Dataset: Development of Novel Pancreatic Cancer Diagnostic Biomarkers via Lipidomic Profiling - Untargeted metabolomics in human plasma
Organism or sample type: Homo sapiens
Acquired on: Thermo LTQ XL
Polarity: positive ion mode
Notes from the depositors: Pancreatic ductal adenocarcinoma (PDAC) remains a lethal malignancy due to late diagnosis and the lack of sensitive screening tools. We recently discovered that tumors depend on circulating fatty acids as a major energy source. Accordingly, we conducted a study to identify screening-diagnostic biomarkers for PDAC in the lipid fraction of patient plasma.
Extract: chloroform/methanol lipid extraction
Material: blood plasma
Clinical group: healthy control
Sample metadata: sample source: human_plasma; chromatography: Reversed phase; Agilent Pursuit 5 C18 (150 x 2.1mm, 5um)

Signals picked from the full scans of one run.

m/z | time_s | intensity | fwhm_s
281.171 | 537 | 1.3e6 | 38
463.445 | 543 | 5.6e6 | 10
813.681 | 545 | 5.6e5 | 10
787.666 | 545 | 3.2e5 | 7
391.282 | 560 | 2.3e5 | 9
369.350 | 564 | 3.7e5 | 25
391.282 | 570 | 2.8e5 | 7
280.161 | 575 | 2.7e5 | 5
149.022 | 589 | 3.5e5 | 56
115.014 | 593 | 3.1e5 | 14
258.278 | 594 | 3.1e6 | 96
83.046 | 594 | 3.3e5 | 27
205.085 | 594 | 3.2e5 | 54
391.282 | 600 | 3.3e5 | 26
536.574 | 605 | 1.9e6 | 14
391.282 | 613 | 3.2e5 | 18
494.527 | 616 | 2.9e5 | 2
157.083 | 618 | 5.7e5 | 72
122.125 | 618 | 3.5e5 | 6
157.079 | 624 | 5.1e5 | 10
135.101 | 630 | 2.8e5 | 9
122.125 | 648 | 3.9e5 | 8
205.085 | 649 | 4.0e5 | 25
391.282 | 668 | 3.8e5 | 28
205.085 | 668 | 3.5e5 | 7
158.963 | 688 | 4.4e5 | 66
205.085 | 692 | 3.4e5 | 3
286.309 | 696 | 8.5e6 | 111
209.051 | 696 | 9.9e5 | 401
309.202 | 696 | 4.7e5 | 283
157.061 | 703 | 3.5e5 | 6
122.125 | 708 | 3.6e5 | 6
287.312 | 709 | 1.6e6 | 111
205.085 | 711 | 3.4e5 | 3
391.282 | 719 | 3.7e5 | 15
205.085 | 719 | 3.7e5 | 95
522.559 | 724 | 5.0e5 | 9
158.963 | 733 | 3.9e5 | 5
171.098 | 769 | 2.8e5 | 9
122.125 | 771 | 5.0e5 | 106
135.101 | 777 | 3.4e5 | 44
282.174 | 777 | 2.9e5 | 5
282.173 | 793 | 2.6e5 | 5
135.101 | 805 | 3.5e5 | 5
157.061 | 806 | 3.7e5 | 6
369.349 | 806 | 3.7e5 | 4
533.524 | 807 | 2.6e6 | 15
100.998 | 822 | 3.0e5 | 7
205.085 | 824 | 4.2e5 | 209
157.061 | 826 | 3.7e5 | 17
100.998 | 826 | 3.3e5 | 40
157.081 | 827 | 8.4e5 | 212
135.101 | 827 | 3.3e5 | 15
365.301 | 836 | 2.7e5 | 3
135.101 | 847 | 2.7e5 | 7
171.098 | 854 | 2.7e5 | 12
438.501 | 861 | 4.4e5 | 25
135.101 | 867 | 3.2e5 | 14
122.125 | 868 | 5.0e5 | 113
158.963 | 872 | 5.2e5 | 158
100.998 | 873 | 3.5e5 | 7
100.998 | 883 | 3.9e5 | 5
413.264 | 886 | 5.0e5 | 272
135.101 | 887 | 3.5e5 | 12
279.158 | 888 | 2.4e6 | 482
157.081 | 888 | 9.9e5 | 47
391.282 | 888 | 4.9e5 | 293
157.061 | 890 | 3.4e5 | 8
149.022 | 899 | 5.3e5 | 401
100.998 | 903 | 3.1e5 | 8
135.101 | 904 | 3.5e5 | 58
100.998 | 909 | 3.1e5 | 9
157.061 | 918 | 3.2e5 | 14
100.998 | 923 | 3.0e5 | 7
157.061 | 931 | 3.2e5 | 9
369.349 | 950 | 9.5e5 | 43
100.998 | 951 | 3.5e5 | 27
157.067 | 952 | 3.3e5 | 4
157.061 | 953 | 3.4e5 | 7
671.571 | 956 | 3.6e5 | 57
135.101 | 957 | 2.8e5 | 5
100.998 | 959 | 2.9e5 | 3
561.555 | 965 | 4.5e5 | 13
157.067 | 966 | 3.5e5 | 6
413.264 | 976 | 4.7e5 | 69
122.125 | 977 | 3.3e5 | 5
90.976 | 984 | 4.1e5 | 3
365.301 | 984 | 3.3e5 | 6
157.081 | 992 | 7.9e5 | 127
302.143 | 992 | 7.5e5 | 92
122.125 | 992 | 3.5e5 | 4
100.998 | 994 | 4.2e5 | 67
157.061 | 994 | 4.1e5 | 38
90.976 | 994 | 3.4e5 | 5
143.045 | 1001 | 1.0e6 | 441
309.202 | 1001 | 4.8e5 | 83
301.140 | 1005 | 4.2e6 | 95
157.066 | 1008 | 4.2e5 | 35
90.976 | 1012 | 3.0e5 | 7
115.014 | 1019 | 5.9e5 | 402
